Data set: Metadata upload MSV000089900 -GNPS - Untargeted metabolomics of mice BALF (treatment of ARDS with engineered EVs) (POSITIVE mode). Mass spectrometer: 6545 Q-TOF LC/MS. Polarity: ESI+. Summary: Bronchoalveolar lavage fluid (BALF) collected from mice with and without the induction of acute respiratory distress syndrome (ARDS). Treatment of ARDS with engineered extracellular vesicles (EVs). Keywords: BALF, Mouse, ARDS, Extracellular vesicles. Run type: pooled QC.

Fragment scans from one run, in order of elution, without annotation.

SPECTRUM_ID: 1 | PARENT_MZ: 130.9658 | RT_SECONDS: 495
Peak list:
(84.9596,100)
(130.9653,47)

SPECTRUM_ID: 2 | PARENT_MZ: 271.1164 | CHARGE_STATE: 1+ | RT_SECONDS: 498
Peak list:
(83.0105,66)
(84.9577,43)
(107.0121,57)
(124.0442,24)
(167.0381,21)
(178.1230,27)
(192.9656,21)
(193.8896,28)
(194.9024,29)
(197.0788,86)
(206.9786,32)
(220.9285,84)
(225.0159,53)
(225.0561,32)
(232.9339,35)
(234.9257,15)
(234.9445,80)
(234.9741,15)
(252.8282,42)
(252.9125,100)
(252.9814,20)
(271.1172,57)

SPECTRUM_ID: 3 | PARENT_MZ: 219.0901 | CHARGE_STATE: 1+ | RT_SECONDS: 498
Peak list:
(55.0542,32)
(73.0132,18)
(73.0301,15)
(84.9574,21)
(95.0233,12)
(117.0359,20)
(130.0461,34)
(138.9780,25)
(142.9784,13)
(145.0167,55)
(149.9413,23)
(152.0597,100)
(153.0495,12)
(154.9998,18)
(157.8958,14)
(161.0644,22)
(168.9165,12)
(168.9918,26)
(173.0529,14)
(190.9494,14)
(199.0179,12)
(219.0909,47)

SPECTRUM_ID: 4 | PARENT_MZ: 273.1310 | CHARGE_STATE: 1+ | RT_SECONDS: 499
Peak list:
(83.0486,21)
(83.0848,15)
(84.9574,16)
(99.0798,5)
(100.1109,31)
(165.0183,7)
(183.0447,12)
(190.9243,8)
(194.9079,6)
(204.9055,8)
(211.1493,6)
(215.0001,23)
(222.9440,5)
(226.1901,16)
(236.8966,7)
(241.1023,100)
(241.8476,7)
(255.0470,6)
(255.8754,7)
(268.2165,13)
(273.1325,51)

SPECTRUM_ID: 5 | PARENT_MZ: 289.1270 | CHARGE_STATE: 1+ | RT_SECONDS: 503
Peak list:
(153.0001,2)
(199.0910,3)
(217.1044,11)
(261.0696,1)
(261.0963,9)
(271.0817,2)
(282.9858,9)
(283.0658,1)
(289.1280,100)

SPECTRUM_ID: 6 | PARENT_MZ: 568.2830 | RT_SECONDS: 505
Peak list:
(221.9178,1)
(300.9659,1)
(360.9865,1)
(361.0063,1)
(363.9240,1)
(429.4915,1)
(470.8410,8)
(470.9500,1)
(523.2216,3)
(548.8875,6)
(550.5518,4)
(550.9431,4)
(568.2822,100)

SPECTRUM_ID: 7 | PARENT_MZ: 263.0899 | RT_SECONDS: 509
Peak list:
(100.9775,1)
(150.9653,5)
(198.9414,5)
(213.0781,2)
(214.8603,1)
(219.1024,3)
(226.8895,3)
(230.8963,21)
(230.9700,5)
(231.0222,1)
(231.0959,7)
(231.8152,1)
(231.8858,11)
(244.9675,4)
(245.0111,4)
(246.0191,2)
(263.0898,100)

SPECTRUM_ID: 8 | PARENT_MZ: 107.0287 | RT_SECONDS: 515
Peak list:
(74.9316,10)
(75.0003,2)
(77.0172,31)
(89.0207,6)
(91.9428,7)
(97.9556,3)
(105.0115,2)
(107.0285,100)

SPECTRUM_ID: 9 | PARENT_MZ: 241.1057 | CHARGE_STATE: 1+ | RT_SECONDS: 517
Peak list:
(84.9595,19)
(84.9689,5)
(107.0838,5)
(124.9398,11)
(125.0452,15)
(135.0057,19)
(161.9155,2)
(164.9473,24)
(164.9705,3)
(165.0704,5)
(175.0643,10)
(181.9337,12)
(182.1629,8)
(189.0440,18)
(191.0526,24)
(208.8788,3)
(222.9290,32)
(241.1056,100)

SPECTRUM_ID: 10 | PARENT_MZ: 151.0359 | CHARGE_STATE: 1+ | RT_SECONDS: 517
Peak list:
(60.9858,4)
(74.9292,15)
(77.0168,10)
(84.9599,28)
(86.9592,31)
(88.9992,6)
(89.9938,4)
(91.0526,5)
(91.9598,6)
(102.0155,7)
(103.0142,100)
(104.9379,7)
(105.0003,6)
(109.9592,7)
(118.9207,7)
(118.9688,4)
(119.0097,15)
(119.0268,6)
(121.0136,10)
(122.9480,5)
(133.0264,14)

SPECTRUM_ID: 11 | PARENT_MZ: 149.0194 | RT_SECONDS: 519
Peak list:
(84.9598,38)
(116.9866,100)
(121.0082,4)
(149.0210,16)

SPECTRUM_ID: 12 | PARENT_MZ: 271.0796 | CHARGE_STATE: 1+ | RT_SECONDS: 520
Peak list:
(101.0207,6)
(140.1448,19)
(153.0509,56)
(160.9357,37)
(188.9750,29)
(192.9370,20)
(195.0694,26)
(197.0662,18)
(206.8853,19)
(209.1293,37)
(215.0605,18)
(225.0385,11)
(225.0731,35)
(225.1004,34)
(233.0727,42)
(249.1168,39)
(253.0643,15)
(257.7238,34)
(271.0796,100)

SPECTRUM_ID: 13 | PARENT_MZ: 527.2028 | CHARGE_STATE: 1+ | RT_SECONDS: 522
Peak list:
(233.0690,5)
(277.0946,4)
(409.1705,5)
(453.2012,100)

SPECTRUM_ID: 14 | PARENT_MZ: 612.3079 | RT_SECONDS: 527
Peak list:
(325.1338,1)
(346.1611,1)
(447.2549,1)
(507.1871,1)
(548.8071,1)
(566.2577,2)
(574.7747,1)
(579.8172,4)
(589.3307,2)
(594.0054,2)
(602.7087,8)
(602.8306,1)
(605.5950,8)
(607.9241,1)
(608.3113,1)
(609.5459,1)
(610.0923,7)
(610.2830,8)
(610.3740,3)
(610.4208,1)
(610.7631,2)
(612.3090,100)

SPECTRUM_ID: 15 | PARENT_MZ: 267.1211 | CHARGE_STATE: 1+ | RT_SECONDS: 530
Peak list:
(123.0424,39)
(124.9408,30)
(136.9318,17)
(160.9672,28)
(162.9828,10)
(163.0264,28)
(170.9915,17)
(174.1258,48)
(177.0429,27)
(189.9653,7)
(190.9553,31)
(192.9386,19)
(193.0837,28)
(198.9149,8)
(200.8750,9)
(204.1985,13)
(208.9935,13)
(216.9415,100)
(217.0807,24)
(217.9551,8)
(224.0985,25)
(267.1207,81)

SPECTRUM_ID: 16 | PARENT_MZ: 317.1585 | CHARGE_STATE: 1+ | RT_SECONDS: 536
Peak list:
(84.9569,6)
(118.9922,4)
(149.0613,5)
(181.0546,11)
(209.0433,6)
(220.0955,6)
(220.8599,11)
(229.1416,6)
(249.0774,6)
(252.9039,14)
(252.9265,6)
(266.9281,7)
(266.9433,6)
(267.0271,5)
(270.8684,6)
(271.0435,7)
(285.1319,100)
(286.1278,9)
(317.1568,45)

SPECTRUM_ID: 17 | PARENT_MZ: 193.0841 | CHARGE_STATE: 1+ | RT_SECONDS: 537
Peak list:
(70.9795,25)
(84.9603,100)
(84.9913,4)
(116.9613,53)
(121.0304,60)
(131.0079,8)
(132.9971,36)
(139.0013,47)
(146.9401,35)
(148.9662,87)
(154.1660,22)
(161.1121,16)
(164.9241,90)
(174.9539,27)
(179.0340,26)

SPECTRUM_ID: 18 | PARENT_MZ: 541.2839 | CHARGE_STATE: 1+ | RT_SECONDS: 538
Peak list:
(55.0187,6)
(108.0887,7)
(119.0875,7)
(126.0620,7)
(127.0345,6)
(155.0663,6)
(163.0493,7)
(170.0948,6)
(186.0881,10)
(200.1028,9)
(215.0897,8)
(243.1158,10)
(271.1498,11)
(274.1344,7)
(287.1433,15)
(318.1631,7)
(347.1664,7)
(375.1963,7)
(419.2225,9)
(436.2248,6)
(523.2664,15)
(541.2842,100)

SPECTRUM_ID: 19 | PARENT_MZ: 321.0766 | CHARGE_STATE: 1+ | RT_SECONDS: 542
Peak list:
(120.0796,18)
(181.8972,29)
(187.0642,20)
(187.0874,4)
(210.8527,46)
(253.0938,34)
(260.2908,6)
(284.8771,100)
(291.9753,6)
(302.8889,32)

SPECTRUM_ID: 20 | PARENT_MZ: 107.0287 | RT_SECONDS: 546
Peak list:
(74.9304,20)
(75.0032,6)
(77.0177,8)
(107.0288,100)

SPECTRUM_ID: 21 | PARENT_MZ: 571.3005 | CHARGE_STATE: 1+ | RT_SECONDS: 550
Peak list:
(82.0328,5)
(95.0470,5)
(133.0995,5)
(141.0717,9)
(155.0667,5)
(159.0907,7)
(162.0603,5)
(191.1227,8)
(201.0743,6)
(205.1234,15)
(214.1144,6)
(233.0688,5)
(235.1421,6)
(237.1540,6)
(285.1858,6)
(317.1406,5)
(374.6770,6)
(525.2213,6)
(543.6520,11)
(553.2842,100)
(554.2855,9)
(571.3090,59)

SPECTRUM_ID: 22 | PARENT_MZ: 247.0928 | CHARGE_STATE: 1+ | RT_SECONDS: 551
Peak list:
(84.9597,100)
(96.9244,5)
(124.9891,27)
(129.0234,21)
(136.9310,25)
(140.9125,31)
(142.9811,6)
(143.0051,15)
(145.0425,25)
(150.9483,21)
(165.0753,9)
(170.9257,23)
(178.9753,26)
(182.9620,18)
(183.0130,6)
(200.9941,10)
(201.0766,9)
(210.9932,6)
(214.9150,38)
(215.1024,6)
(228.8694,12)
(247.0933,29)

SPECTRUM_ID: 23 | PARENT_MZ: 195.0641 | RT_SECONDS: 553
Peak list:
(84.9597,4)
(116.9865,3)
(130.9633,6)
(131.0013,1)
(135.0002,1)
(138.0715,3)
(138.0859,1)
(162.9925,7)
(163.0146,1)
(163.9303,1)
(174.9718,3)
(176.9596,2)
(177.0327,1)
(177.0485,2)
(195.0633,100)

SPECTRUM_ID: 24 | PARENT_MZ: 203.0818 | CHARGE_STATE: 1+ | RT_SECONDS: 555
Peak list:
(52.9901,5)
(56.9419,17)
(56.9650,34)
(84.9599,41)
(84.9849,5)
(98.9880,6)
(122.9680,24)
(136.9836,38)
(138.9637,19)
(148.9548,14)
(152.9793,100)
(154.9379,17)
(159.0296,5)
(161.9575,33)
(166.9957,40)
(170.9902,63)
(171.0188,5)
(185.0155,17)
(203.0800,32)

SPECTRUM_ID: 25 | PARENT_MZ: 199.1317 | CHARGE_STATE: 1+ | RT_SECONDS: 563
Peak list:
(84.9596,49)
(100.0743,27)
(102.9434,28)
(120.9537,71)
(133.0313,44)
(135.0495,7)
(136.8929,5)
(137.9123,14)
(138.9673,47)
(180.9707,38)
(181.0527,9)
(199.1306,100)

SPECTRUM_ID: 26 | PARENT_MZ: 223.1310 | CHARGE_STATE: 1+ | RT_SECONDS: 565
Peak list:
(84.9591,100)
(84.9929,5)
(107.0823,11)
(128.9650,7)
(144.9784,16)
(158.9754,21)
(160.9681,56)
(161.0951,47)
(172.9324,40)
(177.1253,31)
(186.9736,11)
(187.9431,43)
(190.9626,12)
(191.1329,64)
(191.1839,5)

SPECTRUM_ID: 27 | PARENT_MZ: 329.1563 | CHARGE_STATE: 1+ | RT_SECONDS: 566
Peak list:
(95.0482,22)
(123.0410,28)
(137.0578,90)
(138.0613,19)
(167.1055,60)
(175.0515,18)
(179.1054,28)
(183.0625,66)
(216.8932,20)
(225.0774,17)
(237.0755,41)
(254.9540,19)
(255.1204,81)
(256.8851,31)
(257.9068,50)
(264.9866,20)
(266.9267,18)
(269.2022,51)
(291.0893,20)
(292.9199,79)
(314.1457,18)
(329.1553,100)

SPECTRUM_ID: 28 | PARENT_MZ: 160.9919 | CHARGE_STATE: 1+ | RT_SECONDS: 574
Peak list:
(52.9397,7)
(68.9825,19)
(73.0273,5)
(80.9558,10)
(83.0095,6)
(84.9595,13)
(85.0122,10)
(85.0237,14)
(98.9762,4)
(100.9985,8)
(105.0674,12)
(113.9517,8)
(115.0526,7)
(117.0012,100)
(160.9927,52)

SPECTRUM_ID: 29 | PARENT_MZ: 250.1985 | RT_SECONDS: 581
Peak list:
(118.1404,2)
(164.9721,1)
(174.9474,1)
(191.0208,5)
(213.1770,9)
(218.8561,4)
(218.9056,8)
(218.9403,9)
(219.0149,7)
(227.1740,13)
(227.7371,1)
(228.0640,1)
(232.0337,6)
(250.1978,100)

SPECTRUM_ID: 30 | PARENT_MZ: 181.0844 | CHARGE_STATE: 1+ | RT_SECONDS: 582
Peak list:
(69.0705,16)
(70.9810,25)
(74.9312,16)
(84.9583,100)
(87.9419,15)
(88.9807,14)
(93.0145,15)
(95.0097,6)
(105.9598,16)
(110.9918,8)
(116.9330,68)
(116.9867,7)
(121.0033,18)
(124.0984,17)
(132.9540,7)
(133.0044,9)
(134.9418,21)
(149.0232,28)
(150.9613,9)
(168.0172,8)
